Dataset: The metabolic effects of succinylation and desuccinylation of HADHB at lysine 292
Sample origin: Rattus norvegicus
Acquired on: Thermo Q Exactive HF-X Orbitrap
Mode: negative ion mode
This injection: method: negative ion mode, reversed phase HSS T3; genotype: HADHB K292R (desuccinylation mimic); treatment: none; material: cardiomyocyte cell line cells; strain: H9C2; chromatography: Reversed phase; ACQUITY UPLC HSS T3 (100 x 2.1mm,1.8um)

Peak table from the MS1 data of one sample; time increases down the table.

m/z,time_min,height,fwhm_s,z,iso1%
409.203,7.55,6.5e5,4,-,-
326.272,7.55,3.5e5,5,-,-
598.412,7.55,3.4e5,11,-,-
427.052,7.57,3.6e6,11,1,20
433.046,7.57,1.2e6,10,-,-
393.214,7.57,8.0e5,8,-,-
432.025,7.57,6.0e5,12,-,-
369.028,7.57,4.8e5,9,-,-
291.232,7.58,1.1e6,5,-,-
477.028,7.58,5.6e5,5,-,-
468.999,7.58,3.8e5,12,-,-
683.235,7.59,1.0e6,3,-,-
325.239,7.59,8.9e5,5,-,-
384.259,7.59,6.2e5,7,-,-
354.203,7.59,5.3e5,7,-,-
363.222,7.60,2.7e6,9,-,-
454.979,7.60,7.2e5,11,-,-
174.078,7.60,6.9e5,17,-,-
673.091,7.60,4.7e5,23,-,-
406.275,7.62,1.2e6,4,-,-
452.984,7.62,8.5e5,14,-,-
321.212,7.62,7.2e5,9,-,-
363.258,7.62,3.4e5,17,-,-
609.509,7.63,1.7e6,5,1,32
187.073,7.63,5.3e5,14,-,-
353.269,7.63,5.1e5,19,-,-
559.490,7.64,4.7e6,4,1,31
571.493,7.64,4.5e6,4,1,29
295.228,7.64,2.8e6,5,1,19
774.546,7.64,2.7e6,5,1,48
335.226,7.64,2.3e6,11,1,20
751.549,7.64,2.2e6,5,-,-
764.518,7.64,1.3e6,5,-,-
742.539,7.64,1.2e6,5,1,36
790.538,7.64,1.1e6,3,-,-
721.503,7.64,1.0e6,5,-,-
397.225,7.64,8.7e5,5,-,-
716.526,7.64,8.6e5,5,1,39
821.531,7.64,8.6e5,5,-,-
767.548,7.64,8.3e5,5,-,-
